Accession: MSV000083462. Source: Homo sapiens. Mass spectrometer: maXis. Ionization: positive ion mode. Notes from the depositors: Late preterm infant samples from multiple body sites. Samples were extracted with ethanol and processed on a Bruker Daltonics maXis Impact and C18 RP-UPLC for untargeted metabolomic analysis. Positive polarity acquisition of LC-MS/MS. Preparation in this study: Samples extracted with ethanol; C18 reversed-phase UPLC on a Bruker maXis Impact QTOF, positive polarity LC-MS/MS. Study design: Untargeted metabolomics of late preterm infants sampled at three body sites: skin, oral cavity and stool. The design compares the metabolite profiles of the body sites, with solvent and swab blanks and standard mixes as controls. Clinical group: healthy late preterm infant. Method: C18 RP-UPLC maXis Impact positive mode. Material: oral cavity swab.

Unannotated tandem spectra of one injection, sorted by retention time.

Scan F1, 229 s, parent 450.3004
strong (>30%): 89.0650 133.0930
medium (5-30%): 73.0329 80.0591 102.0726 124.0896 149.0682 177.1205 233.0912 301.1139

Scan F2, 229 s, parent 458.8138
strong (>30%): 89.0652 133.0931 177.1215 233.0906 251.1749
medium (5-30%): 102.0736 124.0886 247.0725 301.1149 457.2607

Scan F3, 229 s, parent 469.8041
strong (>30%): 89.0649 133.0935 177.1219 261.1232 467.2838
medium (5-30%): 102.0739 144.0856 166.0991 233.0911 251.0933

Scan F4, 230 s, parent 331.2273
strong (>30%): 149.0679
medium (5-30%): 105.0397 150.0711 331.2274
weak (<5%): 106.0448 109.0711 153.1009 215.0348 230.0869 329.2129

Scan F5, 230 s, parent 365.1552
strong (>30%): 197.0234 215.0338 251.1385 349.2160 365.1554
medium (5-30%): 179.0122 267.0691 285.0804 293.1518 363.1992

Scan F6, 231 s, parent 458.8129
strong (>30%): 233.0902
medium (5-30%): 89.0644 105.0386 133.0934 149.0676 177.1212 197.0257 249.1595 267.0735 285.0793

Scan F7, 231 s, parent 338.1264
strong (>30%): 105.0394 197.0232 215.0348 285.0781
medium (5-30%): 149.0676 161.0021 179.0102 221.0924 267.0705 336.2022

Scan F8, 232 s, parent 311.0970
strong (>30%): 108.0502 156.0197 156.0852
medium (5-30%): 92.0546 154.0691 155.0769 173.0671 218.0343 245.1164 311.0974

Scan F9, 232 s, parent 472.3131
strong (>30%): 89.0645 133.0936 261.1258
medium (5-30%): 73.0320 87.0487 102.0735 124.0880 149.0676 177.1202 233.0907

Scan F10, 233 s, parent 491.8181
strong (>30%): 89.0644 133.0935
medium (5-30%): 102.0730 144.0841 166.0998 177.1213 215.0338 233.0889 267.0674 285.0774

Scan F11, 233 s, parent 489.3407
strong (>30%): 89.0643 133.0925 177.1194
medium (5-30%): 102.0737 124.0869 144.0845 149.0692 221.1491 281.1867 469.2762

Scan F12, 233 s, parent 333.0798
strong (>30%): 149.0677
medium (5-30%): 105.0394 150.0708 215.0344
weak (<5%): 179.0114 197.0217 230.0842 285.0823 331.2273 333.0800

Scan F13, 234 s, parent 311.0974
strong (>30%): 108.0503 156.0199 156.0853
medium (5-30%): 92.0548 154.0694 155.0772 173.0677 218.0343 245.1164 311.0974

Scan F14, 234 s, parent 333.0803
strong (>30%): 105.0394 149.0679
medium (5-30%): 150.0706 215.0343
weak (<5%): 106.0427 107.0911 179.0100 181.0567 197.0220 333.0822

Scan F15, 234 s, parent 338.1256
strong (>30%): 197.0228 215.0330 285.0815 336.2053
medium (5-30%): 105.0403 179.0104 216.0363 267.0710 321.2321 338.1264

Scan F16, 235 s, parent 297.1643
strong (>30%): 179.0101 197.0230 215.0337 295.1683
medium (5-30%): 105.0387 161.0000 198.0260 211.0873 216.0397 267.0654

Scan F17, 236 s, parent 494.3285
strong (>30%): 89.0651 133.0932 215.0339 267.0689 285.0802 303.0473
medium (5-30%): 179.0095 197.0223 233.0894 283.1638

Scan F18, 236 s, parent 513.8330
strong (>30%): 89.0650 133.0936 135.1246 177.1216 193.1698 211.1812
medium (5-30%): 102.0731 127.0470 233.0901 305.1547

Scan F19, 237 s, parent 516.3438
strong (>30%): 89.0649 102.0738 124.0877 133.0936 305.1532 318.1873
medium (5-30%): 80.0592 177.1220 211.1818 233.0889

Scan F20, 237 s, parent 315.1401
strong (>30%): 105.0398 149.0682
medium (5-30%): 107.0552 133.0724 150.0713
weak (<5%): 95.0540 106.0421 147.0884 161.1040 187.1233

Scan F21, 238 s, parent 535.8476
strong (>30%): 89.0651 133.0936 177.1213
medium (5-30%): 102.0733 144.0852 151.0477 166.1004 221.1510 251.0921 513.3024

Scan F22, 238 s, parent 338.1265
strong (>30%): 105.0397 179.0106 197.0234 215.0354 285.0831 336.2051 338.1266
medium (5-30%): 216.0408 267.0682 336.2369

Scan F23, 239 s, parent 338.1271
strong (>30%): 105.0391 149.0689 179.0115 197.0240 215.0344 216.0374 275.0747 285.0808 336.2057 338.1272

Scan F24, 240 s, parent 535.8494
strong (>30%): 89.0651 133.0934 177.1227 325.1438
medium (5-30%): 73.0340 87.0493 102.0748 124.0880 326.1475 337.1236

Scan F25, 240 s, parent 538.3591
strong (>30%): 89.0654 133.0942 177.1230 325.1428 337.1249
medium (5-30%): 73.0341 80.0598 102.0733 124.0874 325.2190

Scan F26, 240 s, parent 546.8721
strong (>30%): 337.1243
medium (5-30%): 89.0654 133.0935 177.1228 233.0909 338.1277
weak (<5%): 102.0754 144.0855 335.2038 339.1297

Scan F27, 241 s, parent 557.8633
strong (>30%): 89.0655 133.0932 177.1223
medium (5-30%): 124.0866 144.0872 166.1001 221.1511 259.0984 277.1108 555.2148

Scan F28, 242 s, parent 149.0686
strong (>30%): 105.0416
medium (5-30%): 77.0440 95.0549 106.0445 149.0690
weak (<5%): 78.0459 96.0590 103.0609

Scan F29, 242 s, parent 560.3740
strong (>30%): 89.0653 133.0939 337.1242
medium (5-30%): 80.0594 102.0737 124.0887 149.0694 155.1103 177.1238 249.1622

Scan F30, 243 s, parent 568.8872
strong (>30%): 89.0654 133.0948 177.1227
medium (5-30%): 102.0746 124.0881 144.0857 149.0680 184.0871 221.1513 567.3306

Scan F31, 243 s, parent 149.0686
strong (>30%): 95.0554 105.0417
medium (5-30%): 77.0441 106.0438 149.0688
weak (<5%): 78.0477 96.0571

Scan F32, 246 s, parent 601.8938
strong (>30%): 89.0655 133.0938 177.1232 407.0804
medium (5-30%): 87.0491 102.0747 124.0886 146.1029 155.1101 365.1564

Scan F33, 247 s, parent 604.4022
strong (>30%): 89.0652 133.0939 365.1566
medium (5-30%): 102.0737 124.0897 146.1022 177.1229 291.1726 337.1269 409.0782

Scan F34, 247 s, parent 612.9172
strong (>30%): 89.0655 133.0945 177.1232
medium (5-30%): 124.0894 144.0863 155.1115 181.0591 221.1504 337.1245 611.3680

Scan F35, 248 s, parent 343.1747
strong (>30%): 105.0402 163.0856
medium (5-30%): 164.0884 221.1307
weak (<5%): 95.0564 106.0423 149.0711 181.0628 222.1348 239.1443

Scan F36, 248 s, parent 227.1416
strong (>30%): 93.0761 105.0402 135.1254 149.0699 163.1213
medium (5-30%): 95.0556 95.0918 105.0754 107.0922 145.1105

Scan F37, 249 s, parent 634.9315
strong (>30%): 89.0648 133.0945 177.1216
medium (5-30%): 124.0877 144.0859 155.1098 323.2033 337.1235 557.2502 633.3775

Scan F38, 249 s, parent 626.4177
strong (>30%): 151.0475 623.0685 624.0710
medium (5-30%): 89.0661 107.0548 133.0939 169.0595 177.1210 313.1080 541.0452

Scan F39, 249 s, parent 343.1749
strong (>30%): 105.0400 163.0854
medium (5-30%): 106.0434 145.0736 149.0688 164.0878 221.1311
weak (<5%): 125.1039 135.0886 215.0358

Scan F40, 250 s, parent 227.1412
strong (>30%): 93.0755 95.0909 105.0403 135.1251 145.1097 149.0684 163.1209
medium (5-30%): 95.0543 105.0757 107.0919

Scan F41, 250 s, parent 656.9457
strong (>30%): 89.0655 133.0940 177.1232
medium (5-30%): 102.0750 181.0610 337.1240 338.1271 339.1361 557.2516 655.3861

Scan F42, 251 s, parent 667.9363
strong (>30%): 89.0649 133.0939 177.1216
medium (5-30%): 102.0737 124.0889 144.0848 166.0987 221.1499 337.1228 351.2012

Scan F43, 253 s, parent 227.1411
strong (>30%): 105.0401 119.0565 149.0676
medium (5-30%): 91.0603 95.0917 120.0606 123.0880 163.0838 197.0240 215.0354

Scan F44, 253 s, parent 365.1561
strong (>30%): 105.0401 155.1155 195.1103 247.1000 365.1555
medium (5-30%): 149.0676 215.0351 249.1586 265.1134 349.2209

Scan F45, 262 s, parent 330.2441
strong (>30%): 149.0674
medium (5-30%): 105.0388 125.0662 209.1277
weak (<5%): 127.1181 150.0714 155.1141 163.1202 181.1304 191.1156

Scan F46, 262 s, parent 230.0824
strong (>30%): 105.0394 149.0679
medium (5-30%): 95.0567 106.0442 150.0720 160.9972 179.0118 197.0231 215.0325
weak (<5%): 107.0920

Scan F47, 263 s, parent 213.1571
strong (>30%): 105.0393 149.0671
medium (5-30%): 77.0439 95.0544 106.0429 150.0707
weak (<5%): 91.0591 105.0765 135.1226 151.0714

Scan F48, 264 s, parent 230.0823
strong (>30%): 105.0388 149.0674
medium (5-30%): 95.0547 106.0434 150.0719 163.0364 179.0094 197.0206 215.0338
weak (<5%): 215.0023

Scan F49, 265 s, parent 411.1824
strong (>30%): 131.0917 149.1030 291.1351 351.1593 411.1823
medium (5-30%): 95.0541 107.0910 231.1105 352.1619 409.2719

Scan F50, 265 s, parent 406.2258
strong (>30%): 131.0917 149.1038 227.1401
medium (5-30%): 95.0542 105.0746 107.0903 125.1019 150.1070 199.1067 245.1510

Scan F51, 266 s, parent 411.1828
strong (>30%): 105.0392 107.0916 131.0928 149.1022 291.1358 351.1588 411.1851
medium (5-30%): 231.1082 352.1620 409.2736

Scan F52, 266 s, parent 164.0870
strong (>30%): 95.0541 105.0401
medium (5-30%): 77.0430 106.0434
weak (<5%): 96.0577

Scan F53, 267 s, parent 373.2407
strong (>30%): 105.0388 149.0670 197.0211 215.0332 258.1143
medium (5-30%): 163.0821 179.0116 233.0431 295.0980 313.1122

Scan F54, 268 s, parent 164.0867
strong (>30%): 95.0538 105.0404
medium (5-30%): 77.0431 106.0443
weak (<5%): 78.0470 96.0584

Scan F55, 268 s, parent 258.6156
strong (>30%): 105.0387 163.0836 197.0223 215.0328
medium (5-30%): 95.0544 106.0434 160.9992 164.0869 179.0112
weak (<5%): 233.0425

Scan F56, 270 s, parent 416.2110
strong (>30%): 149.0668
medium (5-30%): 99.0490 105.0383 145.0556 150.0699
weak (<5%): 89.0637 193.0953 215.0306 233.1125 337.1419

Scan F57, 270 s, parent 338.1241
strong (>30%): 105.0382 163.0807 179.0138 197.0208 215.0322 267.0650 285.0779 336.2023 338.1228
medium (5-30%): 167.0745

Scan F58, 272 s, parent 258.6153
strong (>30%): 105.0389 163.0835 197.0219 215.0333
medium (5-30%): 106.0422 160.9990 164.0875 179.0109 216.0366
weak (<5%): 211.0375

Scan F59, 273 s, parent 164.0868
strong (>30%): 95.0540 105.0402
medium (5-30%): 77.0430 106.0434
weak (<5%): 78.0470 96.0575

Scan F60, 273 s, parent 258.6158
strong (>30%): 105.0389 163.0838 197.0219 215.0332
medium (5-30%): 95.0541 106.0420 160.9990 164.0867 179.0104 216.0369

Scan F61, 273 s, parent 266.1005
strong (>30%): 105.0390 150.9911 169.0029 209.0349
medium (5-30%): 130.9862 148.9971 163.0831 191.0253 212.9959 253.0282

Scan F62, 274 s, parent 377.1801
strong (>30%): 105.0389 215.0332 258.1143
medium (5-30%): 160.9991 179.0104 191.0689 197.0219 209.0797 295.0997 313.1110

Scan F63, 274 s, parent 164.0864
strong (>30%): 95.0538 105.0399
medium (5-30%): 77.0428 106.0442
weak (<5%): 78.0474 96.0572

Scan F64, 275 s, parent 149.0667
strong (>30%): 95.0533 105.0398
medium (5-30%): 77.0430 106.0412 149.0664

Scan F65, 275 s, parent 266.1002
strong (>30%): 105.0385 150.9905 169.0018 253.0275
medium (5-30%): 130.9846 148.9957 163.0836 197.0228 209.0351 212.9938

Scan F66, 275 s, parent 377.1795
strong (>30%): 105.0383 197.0217 215.0320 258.1134
medium (5-30%): 160.9982 179.0096 197.0913 209.0781 295.0993 313.1094

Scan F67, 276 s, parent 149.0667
strong (>30%): 95.0540 105.0401
medium (5-30%): 77.0431 106.0462 149.0661
weak (<5%): 78.0459 96.0571

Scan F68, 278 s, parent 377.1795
strong (>30%): 197.0214 215.0328 258.1137 295.0989
medium (5-30%): 105.0387 179.0100 197.0928 206.0982 209.0782 313.1107

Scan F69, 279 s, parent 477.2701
strong (>30%): 163.0832 239.1391
medium (5-30%): 105.0385 117.0966 164.0865 240.1423
weak (<5%): 106.0420 123.0502

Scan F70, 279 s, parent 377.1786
strong (>30%): 105.0383 179.0097 197.0211 215.0322 258.1129 295.0978 313.1097
medium (5-30%): 191.0676 197.0920 209.0776

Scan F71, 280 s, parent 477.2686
strong (>30%): 163.0826
medium (5-30%): 105.0382 117.0966 164.0858 239.1384
weak (<5%): 106.0421 123.0491 240.1411 258.1122

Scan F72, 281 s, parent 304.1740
strong (>30%): 197.0202 215.0309 269.1184 287.1278
medium (5-30%): 105.0377 179.0085 191.0670 229.0848 231.1001 247.0946

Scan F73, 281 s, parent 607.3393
strong (>30%): 369.2100 387.2209
medium (5-30%): 261.1197 269.1159 351.1997 365.1505 366.1544 370.2145 388.2251 607.3405

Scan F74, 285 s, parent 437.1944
strong (>30%): 435.2880
medium (5-30%): 105.0361 117.0760 317.1500 377.1684 378.1734 417.2738 435.1790 437.1981
weak (<5%): 197.0180

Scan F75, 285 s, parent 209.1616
strong (>30%): 105.0378 149.0658
medium (5-30%): 95.0530
weak (<5%): 77.0430 91.0573 99.0478 105.0755 106.0417 119.0887 150.0665

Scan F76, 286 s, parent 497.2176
strong (>30%): 261.1194
medium (5-30%): 117.0738 175.1173 259.1037 262.1227 317.1473 377.1713 437.1944 438.1966 497.2169

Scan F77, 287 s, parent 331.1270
strong (>30%): 105.0375 149.0652 331.1264
medium (5-30%): 150.0689
weak (<5%): 95.0888 97.0695 109.1060 123.0849 197.0181 215.0298

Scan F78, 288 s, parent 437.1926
strong (>30%): 435.1776
medium (5-30%): 175.1180 235.1415 317.1470 377.1701 437.1893
weak (<5%): 133.1053 236.1441 378.1751 435.2882

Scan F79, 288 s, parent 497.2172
strong (>30%): 259.1036 261.1191
medium (5-30%): 117.0743 175.1177 260.1066 262.1219 317.1468 377.1696 437.1941 497.2178

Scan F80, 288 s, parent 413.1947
strong (>30%): 149.0655
medium (5-30%): 97.1050 105.0371 125.1004 150.0673 171.1082 175.1162 189.1192 227.1371 235.1411

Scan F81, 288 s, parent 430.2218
strong (>30%): 125.1006 149.0650 171.1075 175.1178 189.1191 227.1354 235.1409 245.1469
medium (5-30%): 97.1049 133.1065

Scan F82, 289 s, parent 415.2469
strong (>30%): 97.1053 125.1003 171.1079 189.1184 227.1353 415.2457
medium (5-30%): 83.0895 107.0898 149.0652 261.1173

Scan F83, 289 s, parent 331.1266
strong (>30%): 149.0651
medium (5-30%): 105.0372 150.0680 331.1287
weak (<5%): 97.0677 106.0411 145.1080 197.0198 215.0294 245.0765

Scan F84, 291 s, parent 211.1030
strong (>30%): 105.0375 149.0652
medium (5-30%): 77.0414 95.0528
weak (<5%): 106.0405 135.1222 150.0668 205.0465

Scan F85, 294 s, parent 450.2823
strong (>30%): 125.0992 189.1180 227.1350 245.1459
medium (5-30%): 97.1044 171.1076 228.1389 397.2339 415.2458 447.2485

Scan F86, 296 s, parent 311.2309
strong (>30%): 105.0375 149.0643
medium (5-30%): 125.0994 133.1067 149.0998 163.1150 197.0183 215.0296 309.2167
weak (<5%): 95.0538

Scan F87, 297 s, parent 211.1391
strong (>30%): 105.0371 149.0641
medium (5-30%): 95.0525 106.0401
weak (<5%): 77.0410 81.0741 150.0671

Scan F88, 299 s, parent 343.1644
strong (>30%): 105.0363 163.0801
medium (5-30%): 106.0394 135.0483 149.0644 164.0831 179.0745 215.0275
weak (<5%): 150.0671 211.1398

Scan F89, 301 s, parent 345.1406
strong (>30%): 105.0363 163.0795
medium (5-30%): 106.0399 135.0473 149.0635 164.0819 179.0753 345.1400
weak (<5%): 211.1407 215.0287

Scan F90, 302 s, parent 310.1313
strong (>30%): 116.0193 166.9606
medium (5-30%): 71.0163 100.0246 105.0356 118.0352 149.0633 184.9738 205.1292
weak (<5%): 215.0264

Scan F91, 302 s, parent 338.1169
strong (>30%): 105.0360 149.0646 163.0766 197.0182 215.0271 338.1154
medium (5-30%): 123.0834 135.0858 150.9892 253.0218

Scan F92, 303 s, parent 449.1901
strong (>30%): 449.1899
medium (5-30%): 333.1026
weak (<5%): 105.0366 149.0641 203.1333 227.1346 233.0824 245.1454 334.1116 447.2475

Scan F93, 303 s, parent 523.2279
strong (>30%): 403.1817 463.2034 521.3572 523.2287
medium (5-30%): 117.0737 201.1316 283.1383 331.0692 343.1584 464.2074

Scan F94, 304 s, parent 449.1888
strong (>30%): 449.1894
medium (5-30%): 333.1027
weak (<5%): 125.0992 139.1145 233.0846 241.1505 245.1448 259.1598 334.1066 447.2584

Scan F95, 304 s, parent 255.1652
strong (>30%): 105.0362 163.0806
medium (5-30%): 107.0878 109.1044 111.0821 119.0515 137.0999 149.1349 195.1428 215.0292

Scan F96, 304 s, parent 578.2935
strong (>30%): 201.1324 261.1161 337.1127
medium (5-30%): 143.0889 159.1210 261.1561 262.1184 338.1156 365.1443 523.2267

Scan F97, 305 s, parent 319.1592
strong (>30%): 319.1587
medium (5-30%): 105.0367 149.0621 197.1190
weak (<5%): 97.0661 98.9792 119.0879 150.0659 151.0705 215.0309

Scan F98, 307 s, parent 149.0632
strong (>30%): 95.0520 105.0374
medium (5-30%): 77.0414 106.0402 149.0625
weak (<5%): 78.0452 96.0546 121.0436

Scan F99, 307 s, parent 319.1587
strong (>30%): 319.1592
medium (5-30%): 105.0363 149.0644 150.0670 151.0692 197.1196 215.0280
weak (<5%): 93.0718 107.0416 198.1222

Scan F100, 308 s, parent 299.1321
strong (>30%): 105.0363 163.0794
medium (5-30%): 81.0723 95.0525 95.0887 107.0878 149.0647 150.9904 197.0180 215.0259

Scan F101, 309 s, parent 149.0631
strong (>30%): 95.0518 105.0372
medium (5-30%): 77.0408 106.0446 149.0623
weak (<5%): 78.0442 96.0546 99.0063

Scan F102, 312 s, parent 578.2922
strong (>30%): 261.1146 337.1109
medium (5-30%): 201.1316 262.1179 321.1765 338.1150 365.1425 403.1819 463.2027 523.2236

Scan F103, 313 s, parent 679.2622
strong (>30%): 337.1111 365.1422
medium (5-30%): 338.1143 366.1448 367.1237
weak (<5%): 149.0631 365.2000 365.2249 367.2160 391.0915

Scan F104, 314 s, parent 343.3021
strong (>30%): 105.0354 163.0785 240.2363
medium (5-30%): 106.0371 149.0619 164.0819 209.0629 215.0255
weak (<5%): 135.0466 241.2415

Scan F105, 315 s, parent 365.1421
strong (>30%): 365.1414
medium (5-30%): 105.0356 131.0888 149.0635 179.0048 197.0150 215.0247 243.1046 285.0670 363.2193

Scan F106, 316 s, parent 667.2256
strong (>30%): 227.1474 337.1102 353.1053 549.2406 609.2612
medium (5-30%): 169.1046 338.1132 354.1075 489.2156 610.2664

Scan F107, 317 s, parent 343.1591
strong (>30%): 105.0356 163.0785
medium (5-30%): 106.0383 137.0249 149.0621 164.0827 215.0250 239.0707
weak (<5%): 169.0163 209.0654

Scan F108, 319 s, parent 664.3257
strong (>30%): 169.1026 227.1459 287.1676 549.2366 609.2582
medium (5-30%): 95.0509 185.1364 337.1104 347.1900 489.2148

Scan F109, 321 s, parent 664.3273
strong (>30%): 169.1028 227.1461 287.1677 549.2375 609.2586
medium (5-30%): 185.1352 209.1359 228.1491 347.1891 489.2166

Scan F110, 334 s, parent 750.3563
strong (>30%): 253.1593 313.1814 635.2690 695.2886
medium (5-30%): 195.1181 254.1605 271.1704 373.2057 515.2251 575.2477

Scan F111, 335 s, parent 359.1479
strong (>30%): 105.0338 147.0441 163.0761 359.1485
medium (5-30%): 95.0847 149.0260 149.0603 197.0134 215.0208 237.1069

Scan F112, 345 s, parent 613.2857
strong (>30%): 425.1813 613.2834
medium (5-30%): 227.1270 263.0806 301.0945 337.1015 426.1860 453.1784 611.2756 611.3343

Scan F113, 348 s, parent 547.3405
strong (>30%): 337.1021 547.3444
medium (5-30%): 233.0764 261.1083 337.2323 338.1066 545.3434
weak (<5%): 149.0603 234.0793 285.0651

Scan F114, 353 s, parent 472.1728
strong (>30%): 233.0749 261.1060
medium (5-30%): 98.9732 149.0570 159.0422 163.0776 184.0710 190.0781 241.0947 262.1094

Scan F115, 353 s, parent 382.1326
strong (>30%): 149.0579 176.9919 195.0031 213.0363 382.1316
medium (5-30%): 121.0294 148.9998 197.0127 215.0164 293.2053

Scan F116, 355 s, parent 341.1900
strong (>30%): 105.0325 163.0738 341.1906
medium (5-30%): 106.0351 164.0766 285.1278
weak (<5%): 77.0387 105.0679 123.0443 269.1323

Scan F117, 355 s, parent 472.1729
strong (>30%): 184.0711 261.1076
medium (5-30%): 105.0312 149.0587 163.0728 185.0772 215.0179 233.0763 262.1123 469.3076

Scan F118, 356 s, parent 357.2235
strong (>30%): 105.0330 121.0277 163.0735 179.0685
medium (5-30%): 83.0852 106.0367 133.0655 149.0562 161.0589 355.2783
